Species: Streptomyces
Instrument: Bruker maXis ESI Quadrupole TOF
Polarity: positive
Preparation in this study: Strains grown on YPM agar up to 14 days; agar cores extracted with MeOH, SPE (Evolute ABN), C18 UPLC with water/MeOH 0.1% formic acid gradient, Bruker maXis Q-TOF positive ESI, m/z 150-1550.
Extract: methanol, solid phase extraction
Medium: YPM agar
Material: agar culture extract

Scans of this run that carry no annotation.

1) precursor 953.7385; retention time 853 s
peak_list = {158.966: 0.02, 179.001: 0.01, 193.055: 0.02, 200.953: 0.02, 297.296: 0.05, 311.313: 0.02, 381.392: 0.02, 445.332: 0.01, 529.427: 0.02, 530.429: 0.01, 531.430: 0.01, 548.439: 0.01, 825.414: 0.01, 951.728: 0.01, 951.822: 0.02, 953.743: 1.00}

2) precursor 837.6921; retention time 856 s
peak_list = {200.954: 0.02, 355.070: 0.02, 356.072: 0.03, 357.066: 0.02, 783.689: 0.13, 784.691: 0.22, 785.693: 0.15, 786.692: 0.06, 837.696: 1.00}

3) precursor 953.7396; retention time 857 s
peak_list = {158.967: 0.01, 179.002: 0.02, 193.055: 0.02, 200.952: 0.03, 226.952: 0.02, 263.094: 0.01, 277.147: 0.02, 297.298: 0.04, 298.301: 0.02, 311.314: 0.03, 315.309: 0.02, 445.332: 0.01, 446.336: 0.02, 520.322: 0.01, 529.426: 0.02, 530.429: 0.02, 531.430: 0.02, 537.331: 0.01, 601.492: 0.01, 699.616: 0.01, 953.744: 1.00}

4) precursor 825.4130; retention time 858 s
peak_list = {200.954: 0.01, 471.214: 0.01, 515.206: 0.02, 519.390: 0.01, 781.428: 0.01, 782.429: 0.01, 823.218: 0.01, 823.680: 0.26, 823.848: 0.01, 825.417: 1.00}

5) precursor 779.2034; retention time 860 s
peak_list = {147.067: 0.06, 161.098: 0.03, 207.034: 0.14, 221.085: 0.03, 223.063: 0.05, 224.064: 0.05, 226.950: 0.05, 266.999: 0.22, 267.999: 0.04, 268.997: 0.05, 269.993: 0.03, 281.051: 0.17, 282.051: 0.09, 283.049: 0.07, 284.046: 0.04, 285.009: 0.03, 297.081: 0.04, 301.057: 0.03, 341.017: 0.19, 342.017: 0.10, 343.014: 0.09, 344.016: 0.03, 355.069: 0.46, 356.071: 0.23, 357.069: 0.18, 358.067: 0.05, 359.026: 0.04, 368.903: 0.05, 371.103: 0.04, 372.102: 0.02, 429.086: 0.06, 431.086: 0.03, 436.894: 0.03, 504.880: 0.03, 777.227: 0.11, 779.207: 1.00}

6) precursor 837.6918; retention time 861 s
peak_list = {158.966: 0.02, 200.953: 0.02, 226.952: 0.02, 783.686: 0.21, 784.693: 0.18, 785.690: 0.17, 786.691: 0.06, 837.696: 1.00}

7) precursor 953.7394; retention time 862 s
peak_list = {158.967: 0.01, 179.002: 0.01, 193.054: 0.02, 194.056: 0.01, 200.955: 0.03, 226.954: 0.01, 277.146: 0.02, 297.296: 0.05, 311.313: 0.02, 312.314: 0.01, 315.308: 0.02, 431.281: 0.01, 445.335: 0.02, 446.334: 0.01, 529.430: 0.02, 530.428: 0.02, 531.426: 0.02, 547.436: 0.01, 548.444: 0.01, 601.484: 0.01, 602.484: 0.02, 953.744: 1.00}

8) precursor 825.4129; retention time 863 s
peak_list = {823.681: 0.51, 825.417: 1.00}

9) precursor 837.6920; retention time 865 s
peak_list = {200.954: 0.01, 226.954: 0.01, 783.688: 0.16, 784.691: 0.21, 785.687: 0.12, 786.692: 0.06, 787.694: 0.02, 837.696: 1.00}

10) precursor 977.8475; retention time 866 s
peak_list = {179.000: 0.02, 180.999: 0.03, 200.954: 0.04, 226.952: 0.04, 937.862: 0.03, 938.862: 0.08, 972.728: 0.03, 974.717: 0.03, 977.851: 1.00}

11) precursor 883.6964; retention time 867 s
peak_list = {158.967: 0.01, 183.013: 0.02, 226.953: 0.02, 267.106: 0.01, 328.004: 0.02, 521.385: 0.02, 771.674: 0.01, 772.668: 0.01, 783.683: 0.03, 880.519: 0.02, 881.519: 0.03, 881.705: 0.46, 883.701: 1.00}

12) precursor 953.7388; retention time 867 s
peak_list = {193.017: 0.01, 193.053: 0.04, 200.953: 0.02, 226.951: 0.01, 267.037: 0.01, 277.146: 0.01, 297.297: 0.04, 298.301: 0.02, 311.312: 0.03, 315.305: 0.02, 381.390: 0.01, 529.429: 0.02, 949.826: 0.01, 951.869: 0.01, 953.743: 1.00}

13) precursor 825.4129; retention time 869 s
peak_list = {200.952: 0.01, 226.952: 0.01, 413.209: 0.01, 515.202: 0.02, 781.425: 0.02, 782.427: 0.01, 823.680: 0.31, 825.416: 1.00}

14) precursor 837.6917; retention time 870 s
peak_list = {179.003: 0.02, 200.953: 0.02, 783.686: 0.18, 784.692: 0.21, 785.690: 0.15, 786.695: 0.05, 787.693: 0.02, 837.697: 1.00}

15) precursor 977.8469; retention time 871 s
peak_list = {158.965: 0.04, 200.953: 0.03, 226.954: 0.04, 937.865: 0.04, 938.864: 0.06, 939.865: 0.04, 973.724: 0.03, 977.853: 1.00}

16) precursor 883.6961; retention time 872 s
peak_list = {158.967: 0.02, 183.014: 0.02, 200.954: 0.03, 226.952: 0.02, 267.108: 0.02, 445.336: 0.01, 478.880: 0.02, 529.433: 0.01, 530.428: 0.03, 783.685: 0.03, 880.528: 0.02, 881.527: 0.02, 881.704: 0.44, 882.094: 0.01, 883.700: 1.00}

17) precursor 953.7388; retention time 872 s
peak_list = {158.964: 0.01, 179.002: 0.02, 180.000: 0.01, 193.055: 0.02, 226.951: 0.04, 253.016: 0.01, 255.018: 0.01, 263.094: 0.01, 277.146: 0.02, 279.143: 0.01, 297.298: 0.05, 298.299: 0.02, 311.312: 0.03, 312.317: 0.02, 329.322: 0.01, 431.278: 0.01, 445.334: 0.02, 447.333: 0.01, 529.428: 0.02, 530.432: 0.01, 950.820: 0.01, 951.731: 0.01, 953.744: 1.00}

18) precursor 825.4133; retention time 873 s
peak_list = {226.955: 0.01, 233.113: 0.01, 515.202: 0.01, 519.391: 0.01, 781.428: 0.02, 782.429: 0.01, 823.681: 0.25, 825.417: 1.00}

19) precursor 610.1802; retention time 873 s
peak_list = {147.068: 0.12, 149.048: 0.05, 200.953: 0.11, 207.032: 0.10, 221.085: 0.48, 222.086: 0.11, 223.083: 0.04, 239.095: 0.03, 265.020: 0.03, 266.999: 0.68, 268.000: 0.12, 268.997: 0.10, 281.052: 0.46, 282.052: 0.10, 283.048: 0.07, 285.010: 0.15, 286.010: 0.04, 287.006: 0.03, 299.062: 0.05, 326.965: 0.11, 327.968: 0.03, 355.070: 1.00, 356.071: 0.28, 357.069: 0.18, 358.067: 0.04, 400.984: 0.19, 401.986: 0.07, 402.981: 0.05, 415.036: 0.09}

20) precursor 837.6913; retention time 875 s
peak_list = {200.954: 0.02, 226.950: 0.01, 352.916: 0.01, 783.688: 0.14, 784.690: 0.23, 785.689: 0.11, 786.688: 0.07, 787.692: 0.02, 837.696: 1.00}

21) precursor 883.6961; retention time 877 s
peak_list = {158.964: 0.02, 200.955: 0.02, 226.952: 0.03, 237.077: 0.02, 478.878: 0.02, 519.389: 0.01, 520.390: 0.01, 529.425: 0.02, 771.671: 0.02, 772.671: 0.03, 773.675: 0.02, 783.687: 0.02, 862.510: 0.02, 880.525: 0.03, 880.709: 0.01, 881.518: 0.02, 881.703: 0.45, 883.700: 1.00}

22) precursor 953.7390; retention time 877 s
peak_list = {158.965: 0.01, 179.003: 0.03, 180.006: 0.01, 181.003: 0.01, 193.055: 0.01, 200.953: 0.01, 226.954: 0.02, 253.019: 0.02, 267.035: 0.01, 297.298: 0.04, 298.305: 0.02, 311.313: 0.02, 315.306: 0.02, 432.280: 0.01, 433.282: 0.01, 445.332: 0.01, 446.339: 0.02, 447.331: 0.01, 529.431: 0.02, 530.427: 0.01, 531.430: 0.01, 546.861: 0.01, 601.483: 0.01, 603.482: 0.01, 769.669: 0.01, 949.818: 0.01, 950.815: 0.01, 953.744: 1.00}

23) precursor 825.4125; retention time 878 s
peak_list = {471.212: 0.02, 515.204: 0.01, 772.677: 0.01, 781.433: 0.01, 823.682: 0.30, 825.417: 1.00}

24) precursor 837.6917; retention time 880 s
peak_list = {179.003: 0.02, 216.940: 0.02, 226.953: 0.03, 783.689: 0.20, 784.690: 0.19, 785.691: 0.16, 786.693: 0.05, 787.694: 0.01, 837.696: 1.00}

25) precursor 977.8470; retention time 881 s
peak_list = {158.965: 0.02, 200.955: 0.03, 226.950: 0.04, 504.884: 0.03, 937.864: 0.04, 938.862: 0.05, 939.861: 0.04, 973.714: 0.03, 973.840: 0.02, 975.717: 0.02, 977.853: 1.00}

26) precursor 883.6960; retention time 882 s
peak_list = {193.053: 0.01, 200.953: 0.03, 478.882: 0.02, 772.671: 0.02, 783.689: 0.02, 862.503: 0.02, 881.704: 0.48, 883.701: 1.00}

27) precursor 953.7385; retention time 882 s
peak_list = {158.966: 0.01, 193.053: 0.01, 200.952: 0.02, 203.128: 0.01, 226.951: 0.03, 263.094: 0.01, 277.148: 0.01, 293.140: 0.01, 297.298: 0.04, 298.301: 0.01, 311.312: 0.03, 315.307: 0.02, 381.389: 0.01, 431.285: 0.01, 445.333: 0.02, 446.334: 0.01, 529.427: 0.05, 530.432: 0.01, 531.430: 0.01, 547.437: 0.01, 697.617: 0.01, 698.615: 0.01, 949.824: 0.01, 950.827: 0.01, 951.872: 0.01, 953.745: 1.00}

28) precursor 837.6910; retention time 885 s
peak_list = {200.951: 0.02, 226.953: 0.02, 783.688: 0.21, 784.692: 0.22, 785.691: 0.09, 786.691: 0.06, 787.692: 0.03, 837.697: 1.00}

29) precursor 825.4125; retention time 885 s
peak_list = {624.867: 0.03, 823.680: 0.85, 825.417: 1.00}

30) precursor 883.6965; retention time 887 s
peak_list = {226.952: 0.02, 341.016: 0.01, 410.893: 0.02, 771.674: 0.02, 772.671: 0.02, 773.677: 0.02, 783.688: 0.02, 880.514: 0.02, 881.704: 0.44, 883.701: 1.00}
